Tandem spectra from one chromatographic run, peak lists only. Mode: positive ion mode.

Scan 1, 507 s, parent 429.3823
(429.376, 100); (427.313, 65); (226.954, 36); (427.258, 22); (427.368, 14); (90.979, 11); (144.037, 8); (101.073, 7); (242.769, 7); (217.124, 7); (165.172, 6); (175.161, 6); (377.756, 6); (109.105, 6); (243.851, 6); (169.055, 6); (340.787, 6); (427.228, 6)

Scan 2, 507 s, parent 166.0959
(124.089, 100); (125.073, 8); (123.093, 4); (150.074, 4); (84.063, 3); (109.101, 3); (84.047, 3); (127.050, 3); (125.109, 3); (148.081, 3); (107.062, 3); (147.094, 2)

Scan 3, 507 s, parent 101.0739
(101.072, 100); (83.085, 22)

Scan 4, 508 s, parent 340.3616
(340.364, 100); (338.115, 22); (338.343, 12); (88.076, 9); (282.982, 8); (337.075, 6); (80.948, 6); (84.088, 4); (165.073, 4); (338.187, 4); (169.033, 4); (256.265, 4); (338.212, 4); (296.297, 4); (338.049, 4); (266.192, 3); (283.109, 3)

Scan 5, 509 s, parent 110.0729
(110.072, 100); (106.015, 27); (97.010, 19); (88.007, 18); (87.005, 10); (96.012, 8); (100.094, 5)

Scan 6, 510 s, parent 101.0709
(101.071, 100); (83.084, 19)

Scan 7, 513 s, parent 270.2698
(184.889, 100); (230.131, 95); (231.126, 92); (254.030, 82); (193.124, 75); (123.038, 72); (82.941, 68); (149.085, 65); (189.113, 65); (157.061, 60); (148.094, 55); (231.103, 52); (135.001, 45)

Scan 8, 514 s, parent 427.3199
(425.299, 100); (235.127, 73); (425.217, 73); (95.089, 67); (280.119, 63); (192.951, 58); (266.073, 58); (166.090, 56); (295.159, 56); (357.266, 56); (190.906, 54); (226.958, 54); (99.081, 52); (366.982, 52); (126.067, 50); (252.874, 48); (90.976, 44); (240.079, 44)

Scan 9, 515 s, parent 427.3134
(427.313, 100); (226.950, 20); (425.213, 18); (252.725, 11); (276.163, 9); (425.149, 9); (158.960, 9); (425.354, 9); (90.976, 8); (100.115, 8); (408.776, 8); (345.829, 7); (101.067, 7); (135.076, 7); (169.079, 7); (189.018, 7); (165.010, 7); (200.148, 7)

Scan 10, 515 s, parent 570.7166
(570.717, 100); (552.542, 28); (427.323, 26); (554.524, 26); (555.527, 23); (534.516, 20); (117.091, 19); (252.961, 17); (101.096, 16); (173.116, 16); (568.348, 16); (81.030, 15); (302.221, 15); (250.260, 14); (567.281, 14); (381.226, 13); (339.029, 13); (109.099, 12)

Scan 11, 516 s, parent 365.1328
(365.132, 100); (158.971, 19); (184.895, 13); (251.110, 10); (168.038, 10); (253.112, 9); (345.133, 9); (170.033, 9); (228.924, 9); (163.077, 8); (249.184, 7); (190.026, 6); (195.970, 6); (237.107, 6); (229.023, 6); (261.082, 6); (295.142, 5); (363.193, 5)

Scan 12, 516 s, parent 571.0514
(571.054, 100); (117.090, 29); (186.124, 28); (568.560, 16); (554.511, 13); (428.323, 12); (427.310, 11); (536.498, 10); (81.067, 10); (429.294, 10); (175.131, 10); (569.440, 10); (291.192, 9); (386.892, 9); (254.145, 8); (534.525, 8); (566.094, 8); (244.171, 8)

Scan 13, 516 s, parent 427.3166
(425.284, 100); (425.220, 90); (295.154, 88); (361.003, 86); (244.067, 81); (398.360, 69); (273.026, 67); (302.822, 64); (365.144, 52); (425.168, 52); (252.884, 50); (166.098, 48); (134.015, 45); (184.887, 45); (384.337, 45); (385.111, 43); (101.071, 40); (269.144, 38)

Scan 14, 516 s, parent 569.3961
(81.031, 100); (427.321, 66); (101.068, 65); (566.557, 56); (310.317, 54); (264.270, 50); (233.174, 43); (115.076, 41); (554.525, 40); (567.536, 40); (352.807, 37); (427.204, 37); (215.145, 34); (524.414, 34); (567.344, 32); (117.083, 31); (282.293, 31); (298.352, 31)

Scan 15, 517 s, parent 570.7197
(570.717, 100); (117.090, 24); (81.030, 13); (233.178, 12); (427.324, 11); (115.080, 9); (292.223, 8); (568.569, 8); (429.787, 8); (186.125, 7); (273.178, 7); (569.150, 7); (184.896, 6); (555.519, 6); (313.334, 6); (215.148, 6); (267.174, 5); (140.087, 5)

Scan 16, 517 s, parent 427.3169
(427.314, 100); (425.208, 28); (90.974, 19); (216.923, 10); (368.156, 10); (259.003, 8); (425.363, 8); (410.400, 8); (283.150, 7); (155.124, 7); (250.249, 7); (97.100, 7); (359.140, 6); (409.228, 6); (226.952, 6); (346.797, 6); (158.946, 6); (294.949, 6)

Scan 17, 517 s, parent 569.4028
(117.090, 100); (184.889, 98); (427.316, 88); (215.148, 69); (331.233, 68); (81.032, 67); (552.529, 67); (244.164, 61); (251.185, 53); (534.542, 47); (567.553, 47); (554.390, 45); (362.024, 42); (248.168, 41); (468.319, 41); (311.312, 40); (401.311, 40); (459.302, 40)

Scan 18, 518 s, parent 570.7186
(570.721, 100); (117.090, 20); (215.145, 19); (186.123, 18); (427.317, 10); (552.547, 9); (81.033, 8); (553.548, 5); (233.175, 5); (175.131, 5); (118.087, 5); (244.172, 4); (534.517, 4); (568.446, 4); (389.282, 4); (248.166, 4); (212.206, 4); (267.172, 3)

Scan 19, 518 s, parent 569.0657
(552.533, 100); (81.028, 96); (284.806, 89); (427.316, 83); (244.164, 82); (310.315, 80); (508.569, 76); (99.041, 70); (215.145, 70); (409.770, 70); (563.403, 70); (445.247, 68); (291.219, 65); (428.336, 63); (90.976, 62); (312.321, 62); (566.574, 58); (253.263, 56)

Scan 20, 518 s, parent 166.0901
(124.087, 100); (125.072, 9); (120.079, 9); (148.083, 6); (84.045, 5); (123.091, 5); (147.099, 3); (127.058, 3); (142.967, 3); (123.843, 2)

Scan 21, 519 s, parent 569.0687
(186.125, 100); (247.830, 57); (552.536, 51); (244.167, 49); (81.030, 47); (291.207, 40); (215.143, 36); (184.888, 35); (337.106, 34); (273.188, 33); (117.082, 32); (267.196, 32); (175.138, 32); (227.813, 31); (567.360, 29); (427.318, 28); (313.195, 28); (567.534, 27)

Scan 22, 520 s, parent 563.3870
(561.327, 100); (427.315, 45); (215.144, 26); (117.092, 21); (244.157, 20); (560.390, 18); (184.890, 18); (186.124, 17); (362.928, 16); (498.239, 15); (81.032, 15); (175.134, 15); (284.810, 14); (310.313, 14); (282.276, 13); (545.349, 13); (561.534, 13); (371.738, 12)

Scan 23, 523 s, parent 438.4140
(438.410, 100); (163.133, 13); (182.900, 11); (87.044, 10); (137.880, 9); (186.889, 9); (133.979, 9); (237.974, 8); (95.085, 8); (175.138, 8); (436.425, 8); (194.020, 7); (99.046, 7); (164.073, 7); (305.961, 7); (181.074, 7); (422.380, 7); (133.088, 6)

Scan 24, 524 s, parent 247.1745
(124.088, 100); (125.089, 21); (130.020, 6); (148.089, 6); (230.097, 6); (206.131, 5); (189.073, 5); (190.112, 4); (205.104, 3)

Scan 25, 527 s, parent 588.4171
(186.123, 100); (588.408, 100); (175.131, 92); (117.093, 71); (586.496, 59); (265.844, 51); (586.539, 51); (205.099, 48); (247.833, 48); (286.865, 48); (362.205, 47); (248.168, 45); (273.193, 45); (562.778, 45); (467.308, 44); (118.090, 42); (177.123, 42); (487.324, 42)

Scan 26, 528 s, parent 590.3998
(590.403, 100); (587.552, 82); (588.549, 46); (117.090, 15); (175.134, 15); (81.030, 13); (244.168, 12); (273.189, 10); (302.210, 7); (248.170, 6); (588.401, 6); (588.885, 6); (273.696, 6); (587.464, 5); (247.832, 5); (115.074, 5); (215.146, 4); (551.514, 4)

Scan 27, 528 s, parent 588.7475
(81.031, 100); (186.126, 100); (117.090, 85); (175.135, 56); (273.189, 54); (233.173, 44); (247.831, 44); (429.278, 37); (586.419, 35); (215.145, 35); (389.271, 34); (184.888, 32); (364.252, 30); (269.225, 29); (313.198, 29); (420.815, 28); (99.079, 27); (585.485, 26)

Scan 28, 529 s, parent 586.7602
(117.091, 100); (81.029, 71); (175.137, 37); (215.148, 37); (118.093, 33); (569.528, 33); (247.829, 33); (186.141, 32); (187.130, 31); (248.170, 26); (282.291, 24); (447.295, 24); (550.551, 24); (186.121, 23); (389.257, 23); (448.823, 23); (566.548, 22); (99.081, 22)

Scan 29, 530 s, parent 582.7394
(87.045, 100); (548.545, 84); (186.124, 80); (81.030, 74); (496.325, 74); (233.179, 67); (566.558, 67); (175.130, 65); (195.972, 63); (204.147, 57); (117.092, 56); (244.171, 53); (83.086, 51); (221.147, 51); (323.929, 49); (173.129, 48); (555.383, 48); (453.774, 46)

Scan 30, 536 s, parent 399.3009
(90.974, 100); (266.907, 95); (387.736, 67); (219.066, 52); (232.051, 47); (237.076, 47); (97.028, 40); (299.161, 40); (286.821, 38); (397.116, 38); (151.073, 37); (217.034, 37); (249.814, 37); (310.897, 35); (397.301, 35); (331.153, 33); (397.190, 33); (153.098, 32)

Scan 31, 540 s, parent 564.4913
(310.309, 100); (282.278, 99); (564.497, 36); (311.314, 22); (283.285, 21); (561.325, 19); (562.325, 16); (327.343, 15); (309.328, 14); (281.293, 12); (299.307, 11); (300.315, 8); (561.403, 6); (262.251, 6); (299.287, 6); (184.895, 5); (562.452, 5); (362.924, 5)

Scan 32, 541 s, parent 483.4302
(483.428, 100); (184.889, 11); (481.308, 10); (169.037, 9); (300.329, 9); (480.515, 8); (427.948, 8); (147.012, 8); (204.986, 7); (283.184, 7); (481.446, 7); (211.110, 6); (317.013, 6); (253.172, 6); (279.119, 6); (319.231, 6); (339.150, 6); (481.497, 6)

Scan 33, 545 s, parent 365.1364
(365.136, 100); (90.976, 30); (226.946, 23); (123.072, 10); (363.174, 9); (228.149, 8); (184.893, 8); (322.155, 7); (363.115, 7); (363.215, 7); (149.136, 7); (153.084, 7); (308.159, 7); (158.971, 6); (229.120, 6); (164.079, 6); (207.070, 6); (235.099, 6)

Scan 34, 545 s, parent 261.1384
(188.902, 100); (90.976, 91); (158.963, 91); (246.162, 88); (125.031, 85); (175.139, 85); (202.145, 79); (192.113, 76); (91.978, 68); (104.006, 68); (126.030, 62); (189.111, 62); (244.103, 62); (246.099, 53)

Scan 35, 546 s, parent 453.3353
(453.332, 100); (187.037, 82); (451.232, 18); (451.375, 13); (451.198, 13); (163.070, 9); (189.861, 8); (355.178, 7); (215.164, 7); (128.956, 6); (132.866, 6); (168.037, 6); (258.086, 5); (385.216, 5); (104.992, 5); (187.012, 5); (213.145, 5); (82.945, 4)

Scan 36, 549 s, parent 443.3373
(443.336, 100); (286.149, 13); (441.322, 12); (90.976, 11); (139.067, 11); (399.231, 10); (440.421, 10); (441.286, 10); (243.101, 9); (255.013, 8); (441.229, 7); (125.054, 7); (137.057, 7); (158.966, 7); (195.095, 7); (230.194, 7); (237.133, 7); (311.141, 7)

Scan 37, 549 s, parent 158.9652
(90.976, 100); (115.962, 6); (101.058, 5)

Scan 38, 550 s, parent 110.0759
(106.015, 100); (97.008, 92); (89.003, 44)

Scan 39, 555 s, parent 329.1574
(329.160, 100); (207.121, 21); (138.062, 17); (283.159, 14); (282.125, 11); (183.065, 11); (217.137, 10); (303.956, 9); (197.117, 8); (284.818, 8); (327.211, 8); (190.896, 7); (270.079, 7); (137.055, 7); (197.078, 7); (327.370, 7); (286.979, 7); (151.037, 6)

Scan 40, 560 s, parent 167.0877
(124.086, 100); (125.084, 12); (151.008, 9); (84.040, 7); (148.085, 7); (93.891, 5); (120.137, 5); (82.056, 4); (150.063, 4); (127.125, 4); (149.093, 4); (151.050, 4); (108.084, 4); (133.069, 4); (85.038, 3); (82.022, 3); (83.058, 3)

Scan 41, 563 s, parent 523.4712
(264.268, 100); (506.493, 57); (507.503, 24); (158.970, 19); (488.481, 15); (265.267, 14); (284.955, 14); (216.919, 13); (429.920, 12); (120.990, 12); (191.014, 11); (89.059, 11); (360.088, 11); (124.085, 11); (148.005, 11); (218.916, 10); (453.058, 10); (263.954, 10)

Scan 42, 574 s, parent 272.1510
(272.152, 100); (230.142, 32); (135.005, 22); (231.126, 19); (148.086, 12); (270.280, 11); (226.100, 8); (237.185, 8); (172.093, 7); (229.148, 7); (80.952, 6); (149.067, 6); (123.115, 6); (254.132, 6); (88.073, 5); (256.253, 5); (270.331, 5); (124.087, 5)

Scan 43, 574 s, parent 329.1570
(329.156, 100); (124.086, 18); (158.965, 16); (183.063, 13); (90.974, 11); (207.125, 11); (313.187, 10); (195.973, 10); (149.074, 9); (239.094, 9); (197.074, 9); (91.053, 8); (313.125, 8); (124.048, 7); (151.144, 7); (172.089, 7); (125.017, 7); (240.975, 7)

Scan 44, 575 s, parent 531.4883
(531.486, 100); (226.952, 35); (158.971, 6); (529.350, 6); (251.125, 6); (529.143, 5); (191.027, 5); (90.971, 4); (529.397, 4); (529.248, 4); (81.071, 4); (184.977, 4); (259.006, 4); (326.997, 4); (509.814, 4); (277.188, 4); (317.970, 4); (452.201, 4)

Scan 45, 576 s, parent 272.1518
(272.152, 100); (230.137, 62); (270.280, 39); (231.139, 15); (148.089, 11); (124.086, 8); (203.869, 7); (113.056, 7); (134.998, 7); (160.101, 6); (95.083, 6); (136.072, 6); (151.046, 6); (213.111, 5); (232.974, 5); (185.209, 5); (119.057, 5); (145.070, 4)

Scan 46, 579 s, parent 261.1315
(261.132, 100); (126.025, 23); (90.976, 20); (158.961, 11); (77.103, 8); (136.094, 7); (179.107, 6); (203.080, 5); (219.142, 5); (162.134, 4); (149.105, 3)

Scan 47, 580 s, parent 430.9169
(226.951, 100); (429.284, 52); (428.307, 39); (429.359, 17); (171.016, 11); (294.931, 11); (195.980, 10); (206.088, 10); (369.147, 10); (233.163, 10); (291.154, 9); (168.046, 9); (163.072, 8); (260.885, 8); (125.167, 7); (131.086, 7); (295.104, 7); (427.318, 7)

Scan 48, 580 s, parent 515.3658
(513.320, 100); (513.437, 95); (119.062, 87); (513.233, 85); (333.186, 82); (209.081, 75); (87.979, 73); (139.030, 68); (196.973, 68); (256.261, 68); (399.935, 68); (309.991, 65); (429.191, 63); (443.972, 63); (152.964, 60); (329.210, 60); (472.915, 60); (254.111, 58)

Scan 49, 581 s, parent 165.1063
(124.086, 100); (125.069, 11); (148.092, 8); (83.058, 7); (125.088, 5); (84.043, 5); (108.057, 5); (123.084, 5); (84.081, 4); (110.084, 4); (81.041, 3); (111.091, 3); (122.082, 3); (152.009, 2); (147.064, 2)

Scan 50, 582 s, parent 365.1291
(226.950, 100); (90.975, 38); (158.968, 38); (363.174, 36); (363.233, 21); (306.807, 16); (363.137, 13); (131.030, 13); (221.110, 11); (349.171, 11); (231.096, 10); (249.108, 9); (104.008, 9); (347.316, 9); (123.045, 8); (195.944, 8); (251.125, 8); (253.935, 8)

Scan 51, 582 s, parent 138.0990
(138.102, 100); (120.079, 9); (116.974, 7); (122.070, 6); (123.067, 6)

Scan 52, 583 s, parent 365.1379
(365.134, 100); (226.949, 20); (90.977, 20); (363.214, 10); (163.001, 8); (158.960, 7); (195.127, 7); (305.144, 6); (121.061, 5); (363.158, 5); (295.892, 5); (276.179, 5); (161.095, 4); (125.020, 4); (296.966, 4); (339.156, 4); (347.220, 4); (193.174, 4)

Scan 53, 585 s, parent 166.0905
(124.087, 100); (148.085, 13); (125.088, 6); (107.060, 4); (125.071, 4); (84.045, 3); (137.092, 3); (141.174, 2)

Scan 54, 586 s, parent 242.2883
(242.286, 100); (175.040, 11); (175.137, 10); (142.160, 8); (85.099, 8); (90.979, 8); (135.060, 8); (226.103, 6); (130.966, 6); (132.993, 5)

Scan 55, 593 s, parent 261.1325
(261.131, 100); (90.977, 24); (126.027, 20); (158.965, 18); (169.095, 8); (191.032, 8); (219.122, 8); (127.021, 7); (124.090, 6); (149.061, 6); (259.253, 6); (147.014, 6); (137.109, 5); (201.150, 5); (203.107, 5); (174.016, 4); (245.146, 4); (188.101, 4)

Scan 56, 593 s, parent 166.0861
(124.087, 100); (125.082, 11); (84.042, 8); (148.089, 8); (107.061, 4); (121.132, 3); (81.036, 2); (149.070, 2); (83.058, 2); (109.002, 2)

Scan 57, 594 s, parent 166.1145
(124.086, 100); (148.087, 12); (125.086, 11); (83.061, 4); (82.024, 3); (84.045, 3); (109.068, 3); (108.023, 3); (81.043, 2); (122.086, 2); (151.008, 2)

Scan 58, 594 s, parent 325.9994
(90.976, 100); (158.966, 53); (258.953, 15); (191.020, 14); (215.055, 13); (190.897, 13); (168.037, 12); (324.323, 10); (123.021, 9); (197.082, 9); (284.292, 9); (91.050, 8); (173.090, 8); (324.054, 8); (87.041, 8); (190.970, 8); (190.013, 8); (139.071, 7)

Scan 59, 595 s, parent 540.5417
(540.537, 100); (522.527, 79); (523.537, 22); (270.282, 18); (282.277, 17); (298.312, 16); (325.994, 16); (242.249, 15); (264.269, 15); (537.240, 14); (538.328, 13); (95.049, 12); (538.267, 12); (524.541, 12); (316.329, 11); (266.281, 10); (520.489, 10); (312.296, 10)

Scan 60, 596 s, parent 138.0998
(138.102, 100); (121.075, 12); (135.092, 7); (98.069, 7); (109.051, 6); (80.046, 4)

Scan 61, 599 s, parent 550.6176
(534.523, 100); (278.286, 81); (87.043, 53); (298.349, 44); (264.265, 34); (234.021, 32); (547.384, 30); (548.397, 29); (479.198, 28); (87.969, 25); (226.955, 25); (382.987, 25); (329.016, 22); (421.285, 22); (327.183, 22); (331.946, 22); (413.212, 22); (468.428, 22)

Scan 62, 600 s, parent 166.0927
(124.087, 100); (125.092, 7); (84.044, 5); (125.068, 3); (126.086, 3); (83.064, 2); (148.086, 2); (107.061, 2)

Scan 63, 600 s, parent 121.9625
(121.966, 100); (85.976, 28)

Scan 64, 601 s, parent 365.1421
(365.137, 100); (226.948, 32); (90.978, 21); (158.965, 21); (346.158, 12); (363.208, 11); (305.194, 11); (282.135, 9); (231.065, 9); (192.053, 8); (230.982, 7); (226.903, 7); (317.168, 7); (82.943, 6); (308.346, 6); (329.169, 6); (363.137, 6); (155.066, 6)

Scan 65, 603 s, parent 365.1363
(365.136, 100); (226.952, 16); (158.965, 13); (363.177, 7); (363.206, 6); (252.872, 6); (90.974, 5); (177.087, 5); (219.094, 3); (358.408, 3); (289.135, 3); (297.127, 3); (97.101, 3); (181.081, 3); (159.968, 3); (363.135, 2); (306.167, 2); (308.191, 2)

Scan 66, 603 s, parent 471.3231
(471.329, 100); (167.069, 11); (128.076, 10); (469.339, 10); (249.145, 9); (137.054, 9); (209.075, 8); (172.982, 8); (469.248, 8); (148.012, 7); (147.016, 7); (174.965, 7); (450.272, 7); (163.071, 7); (194.090, 7); (371.034, 7); (241.062, 6); (99.032, 6)

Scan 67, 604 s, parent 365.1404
(365.138, 100); (90.976, 24); (226.949, 23); (158.961, 13); (303.191, 6); (363.224, 6); (169.101, 6); (276.997, 6); (165.085, 5); (197.091, 5); (207.135, 4); (205.217, 4); (215.107, 4); (279.197, 4); (223.090, 4); (227.954, 4); (265.151, 4); (116.054, 4)

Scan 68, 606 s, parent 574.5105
(233.029, 100); (170.023, 88); (484.115, 81); (255.135, 79); (436.444, 79); (337.121, 72); (527.359, 72); (195.978, 70); (251.086, 70); (395.008, 70); (572.358, 70); (184.073, 67); (279.292, 67); (306.005, 67); (433.365, 65); (509.310, 63); (357.976, 60); (325.259, 56)

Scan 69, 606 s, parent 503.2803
(503.284, 100); (501.354, 17); (457.282, 10); (501.277, 10); (119.089, 8); (159.011, 6); (345.087, 6); (233.039, 6); (285.250, 6); (293.133, 6); (151.992, 5); (175.000, 5); (365.140, 5); (399.248, 5); (101.070, 5); (307.992, 5); (355.176, 5); (458.282, 5)

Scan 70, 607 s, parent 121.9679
(121.965, 100); (79.054, 12)

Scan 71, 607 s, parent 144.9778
(121.966, 100); (144.982, 24); (131.962, 16); (123.964, 7); (85.038, 2)

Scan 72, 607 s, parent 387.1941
(385.253, 100); (137.058, 53); (385.289, 39); (80.946, 39); (123.042, 38); (341.188, 32); (385.179, 28); (152.010, 27); (255.125, 26); (385.216, 25); (213.940, 22); (169.037, 20); (197.086, 20); (383.195, 20); (385.157, 20); (85.065, 18); (151.006, 18); (321.135, 18)

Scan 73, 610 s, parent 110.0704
(110.071, 100); (108.513, 11)

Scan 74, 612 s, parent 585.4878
(585.481, 100); (582.376, 59); (583.358, 50); (583.870, 34); (582.866, 22); (195.979, 15); (203.123, 11); (175.001, 11); (446.308, 10); (547.012, 10); (582.484, 10); (135.078, 10); (193.184, 9); (225.068, 9); (255.118, 9); (582.450, 9); (309.179, 8); (90.977, 8)

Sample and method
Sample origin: Homo sapiens
Acquired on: impact
This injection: clinical group: healthy; extract: ethanol-water (9:1); material: feces; time: day 18; method: C18 reverse phase, ESI positive, Maxis Impact HD
Title: Malawi Legume Study
